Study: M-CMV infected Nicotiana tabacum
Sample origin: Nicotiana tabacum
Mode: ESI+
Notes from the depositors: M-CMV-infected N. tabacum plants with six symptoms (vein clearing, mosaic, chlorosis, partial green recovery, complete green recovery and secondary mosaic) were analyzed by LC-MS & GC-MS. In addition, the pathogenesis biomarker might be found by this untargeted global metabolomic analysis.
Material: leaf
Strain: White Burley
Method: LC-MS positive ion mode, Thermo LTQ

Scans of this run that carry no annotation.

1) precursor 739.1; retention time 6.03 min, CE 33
strong (>30%): 481.5 720.8 722.0 460.0 719.6 537.6 482.8 702.8 483.5 417.8 335.8 402.5
medium (5-30%): 399.6 703.7 705.6 461.3 251.4 665.8

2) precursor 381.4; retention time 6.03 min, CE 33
strong (>30%): 251.3
medium (5-30%): 184.1 363.0

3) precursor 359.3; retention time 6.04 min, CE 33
strong (>30%): 341.5

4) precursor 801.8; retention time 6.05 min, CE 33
strong (>30%): 521.5
medium (5-30%): 522.5

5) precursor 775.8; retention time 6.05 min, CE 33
strong (>30%): 519.5 497.6
medium (5-30%): 520.6 498.5

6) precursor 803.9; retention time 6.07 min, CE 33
strong (>30%): 522.6 521.7
medium (5-30%): 520.9 523.5 524.5 519.5

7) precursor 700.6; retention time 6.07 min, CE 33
strong (>30%): 683.4
weak (<5%): 429.4

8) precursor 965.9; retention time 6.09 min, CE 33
strong (>30%): 683.5 685.6 686.6 684.6
medium (5-30%): 803.8 681.5 523.5 521.4 804.8
weak (<5%): 687.6 405.3

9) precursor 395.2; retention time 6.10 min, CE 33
strong (>30%): 153.0
medium (5-30%): 264.9
weak (<5%): 264.2

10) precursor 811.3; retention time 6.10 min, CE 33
strong (>30%): 417.4

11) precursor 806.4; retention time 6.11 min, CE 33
strong (>30%): 521.5 522.5 525.6 526.6 520.5 523.5 524.5
medium (5-30%): 549.6 519.5 497.6 527.7
weak (<5%): 548.5 547.5 773.8

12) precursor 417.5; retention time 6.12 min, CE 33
strong (>30%): 305.3
medium (5-30%): 306.5 175.2
weak (<5%): 399.3

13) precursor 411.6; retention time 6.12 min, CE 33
strong (>30%): 397.1 393.3 380.3 395.6 394.5
medium (5-30%): 378.5 343.6 318.6 409.3 379.5 295.2 241.4 398.1 392.3 383.8 282.4 350.0 163.2

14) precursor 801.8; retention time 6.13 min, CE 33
strong (>30%): 519.4 523.5
medium (5-30%): 520.4 524.5

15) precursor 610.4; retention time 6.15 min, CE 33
strong (>30%): 355.0 592.5 591.5 313.4 574.7 335.4
medium (5-30%): 573.7 336.4 314.5 575.8 267.0 261.3 593.6 285.0 337.3 356.2 281.2 262.3

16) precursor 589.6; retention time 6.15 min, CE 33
strong (>30%): 529.4 530.4
medium (5-30%): 477.4 533.5 531.4 478.5 534.5 513.4 421.4
weak (<5%): 485.5

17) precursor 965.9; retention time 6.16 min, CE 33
strong (>30%): 681.6 687.6
medium (5-30%): 682.6 688.7 803.8 519.5
weak (<5%): 685.6 804.8 683.5

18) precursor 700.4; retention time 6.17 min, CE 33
strong (>30%): 683.5
medium (5-30%): 429.3 682.8 357.2 681.5

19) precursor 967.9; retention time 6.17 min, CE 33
strong (>30%): 681.6 687.6 683.6 682.6
medium (5-30%): 688.6 684.6 803.8 519.6
weak (<5%): 805.8 689.6 804.9 525.5 521.6 405.2

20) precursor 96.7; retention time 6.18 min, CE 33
strong (>30%): 95.9 96.9

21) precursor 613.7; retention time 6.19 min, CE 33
strong (>30%): 357.3 577.8 313.4 314.3 315.4
medium (5-30%): 338.4 339.3 335.4 301.2 358.2 595.7 337.4 355.0 356.1 577.1 578.9
weak (<5%): 263.8 595.0

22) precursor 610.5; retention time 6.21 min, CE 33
strong (>30%): 313.4 337.5 575.7 592.6 574.9
medium (5-30%): 593.6 335.4 336.4 591.7 314.4 355.1 263.3 574.0
weak (<5%): 261.2 331.3 262.2

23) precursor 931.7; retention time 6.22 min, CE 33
strong (>30%): 653.5 681.5
medium (5-30%): 654.5 682.5 769.8 491.5
weak (<5%): 519.5

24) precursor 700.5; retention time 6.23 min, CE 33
strong (>30%): 683.5
medium (5-30%): 429.4
weak (<5%): 357.4

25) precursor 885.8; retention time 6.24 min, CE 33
strong (>30%): 607.4 547.5
medium (5-30%): 608.4 548.5 857.8 858.8
weak (<5%): 579.4

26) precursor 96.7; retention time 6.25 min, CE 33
strong (>30%): 95.9 97.0

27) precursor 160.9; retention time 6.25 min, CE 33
strong (>30%): 128.9
medium (5-30%): 143.0 144.0
weak (<5%): 127.9 161.1

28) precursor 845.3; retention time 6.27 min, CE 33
strong (>30%): 702.6 691.6 662.7 690.6
medium (5-30%): 799.7 747.8 787.8 731.7 742.5 735.5 743.7 741.7 565.6 578.1
weak (<5%): 707.4 826.2 827.0 798.8

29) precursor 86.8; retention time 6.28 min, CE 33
strong (>30%): 86.9
medium (5-30%): 86.1

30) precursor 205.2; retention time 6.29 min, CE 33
strong (>30%): 187.0 186.0
medium (5-30%): 170.1 169.0 187.9 148.9
